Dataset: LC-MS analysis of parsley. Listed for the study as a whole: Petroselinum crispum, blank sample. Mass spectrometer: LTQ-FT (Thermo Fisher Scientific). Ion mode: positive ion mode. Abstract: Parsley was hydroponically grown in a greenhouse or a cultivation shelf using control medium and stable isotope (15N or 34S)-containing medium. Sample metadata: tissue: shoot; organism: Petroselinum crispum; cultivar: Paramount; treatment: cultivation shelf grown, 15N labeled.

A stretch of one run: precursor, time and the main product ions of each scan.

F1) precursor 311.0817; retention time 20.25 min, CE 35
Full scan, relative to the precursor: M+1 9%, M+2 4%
MODERATE [5-20%]: 180.1122; 235.0984; 293.0940. MAJOR [20-100%]: 162.9477; 181.0197.

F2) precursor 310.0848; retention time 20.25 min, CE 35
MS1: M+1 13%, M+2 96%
MODERATE [5-20%]: 161.9584; 234.0356; 235.1349; 292.1402. MAJOR [20-100%]: 162.9806; 179.9639; 181.0544.

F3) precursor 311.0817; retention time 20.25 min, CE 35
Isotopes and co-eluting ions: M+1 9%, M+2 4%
MODERATE [5-20%]: 235.0249; 293.0848. MAJOR [20-100%]: 163.0544; 180.9710.

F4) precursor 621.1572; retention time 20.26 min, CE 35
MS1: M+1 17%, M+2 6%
MODERATE [5-20%]: 310.1131. MAJOR [20-100%]: 311.2160.

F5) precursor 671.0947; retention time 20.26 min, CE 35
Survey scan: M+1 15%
MODERATE [5-20%]: 237.1210; 528.0674. MAJOR [20-100%]: 529.0895; 546.2840; 547.1015.

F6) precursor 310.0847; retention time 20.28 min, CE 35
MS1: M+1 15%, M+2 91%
MODERATE [5-20%]: 161.9491; 234.0090; 235.0959; 292.1160. MAJOR [20-100%]: 163.0099; 179.9655; 180.9719.

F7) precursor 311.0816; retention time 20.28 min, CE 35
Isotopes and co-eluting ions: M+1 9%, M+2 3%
MODERATE [5-20%]: 235.0459; 293.1092. MAJOR [20-100%]: 163.0332; 180.9625.

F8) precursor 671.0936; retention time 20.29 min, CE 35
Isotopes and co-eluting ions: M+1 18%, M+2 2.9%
MODERATE [5-20%]: 237.1755; 528.2405. MAJOR [20-100%]: 529.0938; 546.1947; 547.0779.

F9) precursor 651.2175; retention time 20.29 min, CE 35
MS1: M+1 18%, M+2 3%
MODERATE [5-20%]: 319.0372; 361.1412; 499.2623; 574.9383. MAJOR [20-100%]: 271.2089; 311.3121; 336.9835; 443.0812; 619.8297.

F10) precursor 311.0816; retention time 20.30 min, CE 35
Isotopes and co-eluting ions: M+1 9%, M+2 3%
MODERATE [5-20%]: 162.9233; 163.9336; 236.0054; 237.0898; 294.0471; 295.1691. MAJOR [20-100%]: 164.9401; 180.9859; 181.9400; 183.0405.

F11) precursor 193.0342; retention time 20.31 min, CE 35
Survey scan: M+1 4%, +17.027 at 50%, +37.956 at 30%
MODERATE [5-20%]: 146.9015. MAJOR [20-100%]: 174.8717.

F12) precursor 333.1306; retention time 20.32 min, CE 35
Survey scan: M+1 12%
MODERATE [5-20%]: 152.9675; 171.0535. MAJOR [20-100%]: 315.1313.

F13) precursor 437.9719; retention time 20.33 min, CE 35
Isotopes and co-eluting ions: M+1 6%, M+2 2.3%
MODERATE [5-20%]: 419.0835. MAJOR [20-100%]: 394.0088.

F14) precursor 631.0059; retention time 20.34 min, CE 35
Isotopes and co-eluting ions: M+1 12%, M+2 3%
MODERATE [5-20%]: 613.0492. MAJOR [20-100%]: 439.0204.

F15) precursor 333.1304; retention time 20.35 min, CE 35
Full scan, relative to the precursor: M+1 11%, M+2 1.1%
MODERATE [5-20%]: 153.0255; 171.0995. MAJOR [20-100%]: 315.1120.

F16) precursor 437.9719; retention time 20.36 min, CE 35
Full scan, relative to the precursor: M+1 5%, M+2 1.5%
MODERATE [5-20%]: 419.0733. MAJOR [20-100%]: 394.0226.

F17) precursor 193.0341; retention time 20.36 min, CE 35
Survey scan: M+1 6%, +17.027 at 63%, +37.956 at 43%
MINOR [0-5%]: 156.9194. MODERATE [5-20%]: 146.8383. MAJOR [20-100%]: 174.8490.

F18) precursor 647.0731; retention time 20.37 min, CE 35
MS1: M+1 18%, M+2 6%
MODERATE [5-20%]: 420.8931. MAJOR [20-100%]: 439.1188; 455.1007.

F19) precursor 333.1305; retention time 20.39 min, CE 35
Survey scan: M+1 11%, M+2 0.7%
MODERATE [5-20%]: 152.9690; 171.0202. MAJOR [20-100%]: 315.1506.

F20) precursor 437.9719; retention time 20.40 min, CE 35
MODERATE [5-20%]: 419.0865. MAJOR [20-100%]: 393.9655.

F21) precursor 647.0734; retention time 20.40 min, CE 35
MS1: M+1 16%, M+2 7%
MINOR [0-5%]: 351.0380. MODERATE [5-20%]: 420.9941. MAJOR [20-100%]: 439.1463; 455.1691.

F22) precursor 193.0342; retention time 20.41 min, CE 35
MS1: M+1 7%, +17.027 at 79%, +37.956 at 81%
MODERATE [5-20%]: 146.9184; 156.9375. MAJOR [20-100%]: 174.9161.

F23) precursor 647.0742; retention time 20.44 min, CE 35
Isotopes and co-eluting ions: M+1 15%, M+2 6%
MINOR [0-5%]: 475.5367. MODERATE [5-20%]: 350.9415. MAJOR [20-100%]: 439.0579; 455.0792.

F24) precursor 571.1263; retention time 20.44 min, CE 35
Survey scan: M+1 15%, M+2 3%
MODERATE [5-20%]: 394.0032; 456.1002; 491.0767; 509.1531; 517.2315; 525.0954; 527.3582. MAJOR [20-100%]: 379.1346; 438.8288; 553.0805.

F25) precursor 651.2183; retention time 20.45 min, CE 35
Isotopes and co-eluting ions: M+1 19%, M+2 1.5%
MODERATE [5-20%]: 337.1238; 440.7588; 470.8848; 519.2180; 586.8745; 631.3553. MAJOR [20-100%]: 289.2694; 443.1120; 459.1652.

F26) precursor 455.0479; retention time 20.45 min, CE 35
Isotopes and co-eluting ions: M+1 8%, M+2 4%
MODERATE [5-20%]: 349.0814; 393.0699; 419.1375. MAJOR [20-100%]: 437.0958.

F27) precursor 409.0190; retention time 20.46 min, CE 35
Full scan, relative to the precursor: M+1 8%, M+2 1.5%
MODERATE [5-20%]: 319.0381; 347.0189; 363.0665. MAJOR [20-100%]: 391.1216.

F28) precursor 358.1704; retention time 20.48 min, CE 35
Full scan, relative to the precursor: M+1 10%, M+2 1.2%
MINOR [0-5%]: 339.3744. MODERATE [5-20%]: 208.8525; 292.2871. MAJOR [20-100%]: 258.8195; 294.9686.

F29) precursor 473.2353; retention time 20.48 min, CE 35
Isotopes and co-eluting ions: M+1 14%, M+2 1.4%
MINOR [0-5%]: 258.3248. MODERATE [5-20%]: 238.9539; 253.2565; 257.0089; 265.1756; 368.0511; 437.1152. MAJOR [20-100%]: 221.1253; 275.1134; 455.1746.

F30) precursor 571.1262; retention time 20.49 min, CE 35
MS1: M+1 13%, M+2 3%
MODERATE [5-20%]: 233.1403; 362.1976; 421.1248; 436.8703; 513.8383; 535.4346; 552.0604. MAJOR [20-100%]: 363.1440; 379.2051; 553.1829.
